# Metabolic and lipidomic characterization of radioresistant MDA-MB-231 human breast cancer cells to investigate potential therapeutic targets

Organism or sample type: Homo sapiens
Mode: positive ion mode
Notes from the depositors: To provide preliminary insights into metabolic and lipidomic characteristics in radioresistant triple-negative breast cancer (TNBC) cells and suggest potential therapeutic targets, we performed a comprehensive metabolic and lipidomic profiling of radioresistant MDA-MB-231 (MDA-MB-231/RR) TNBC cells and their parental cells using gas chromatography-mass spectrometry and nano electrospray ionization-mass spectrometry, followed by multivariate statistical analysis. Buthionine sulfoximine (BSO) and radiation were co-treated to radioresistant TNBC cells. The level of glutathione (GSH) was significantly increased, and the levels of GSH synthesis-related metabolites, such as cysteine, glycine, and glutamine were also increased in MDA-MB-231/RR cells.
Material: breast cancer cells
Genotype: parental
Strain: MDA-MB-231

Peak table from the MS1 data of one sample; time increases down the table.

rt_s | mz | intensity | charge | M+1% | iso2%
92 | 585.1 | 2.6e4 | - | - | -
92 | 626.9 | 2.3e4 | - | - | -
92 | 1168.4 | 2.3e4 | 1 | 87 | -
92 | 1042.7 | 2.2e4 | - | - | -
92 | 686.2 | 2.0e4 | - | - | -
92 | 824.8 | 1.9e4 | - | - | -
92 | 1057.8 | 1.6e4 | - | - | -
92 | 766.5 | 1.6e4 | - | - | -
92 | 611.1 | 3.0e4 | - | - | -
92 | 817.7 | 2.6e4 | - | - | -
92 | 596.1 | 2.5e4 | - | - | -
92 | 744.6 | 2.1e4 | - | - | -
92 | 613.1 | 2.1e4 | - | - | -
92 | 578.2 | 2.8e4 | - | - | -
92 | 746.8 | 2.6e4 | - | - | -
92 | 796.4 | 2.2e4 | - | - | -
92 | 833.7 | 2.0e4 | - | - | -
92 | 596.2 | 1.8e4 | - | - | -
93 | 772.6 | 2.2e4 | 1 | 51 | -
93 | 768.4 | 2.1e4 | 1 | 72 | -
93 | 794.6 | 2.1e4 | - | - | -
93 | 680.3 | 1.9e4 | - | - | -
93 | 1014.2 | 3.1e4 | - | - | -
93 | 1072.3 | 2.3e4 | - | - | -
93 | 798.4 | 2.2e4 | - | - | -
93 | 596.0 | 2.1e4 | - | - | -
93 | 564.5 | 2.0e4 | - | - | -
93 | 508.6 | 2.0e4 | - | - | -
93 | 827.0 | 1.9e4 | 1 | 73 | -
93 | 578.5 | 3.4e4 | - | - | -
93 | 706.7 | 2.2e4 | 1 | 60 | -
93 | 748.6 | 2.1e4 | 1 | 70 | -
93 | 625.0 | 1.7e4 | - | - | -
93 | 820.7 | 2.5e4 | - | - | -
93 | 704.5 | 2.4e4 | - | - | -
93 | 1014.7 | 2.3e4 | 1 | 56 | -
93 | 810.5 | 2.3e4 | - | - | -
93 | 614.9 | 2.1e4 | - | - | -
93 | 836.0 | 2.1e4 | - | - | -
93 | 687.0 | 1.9e4 | 1 | 60 | -
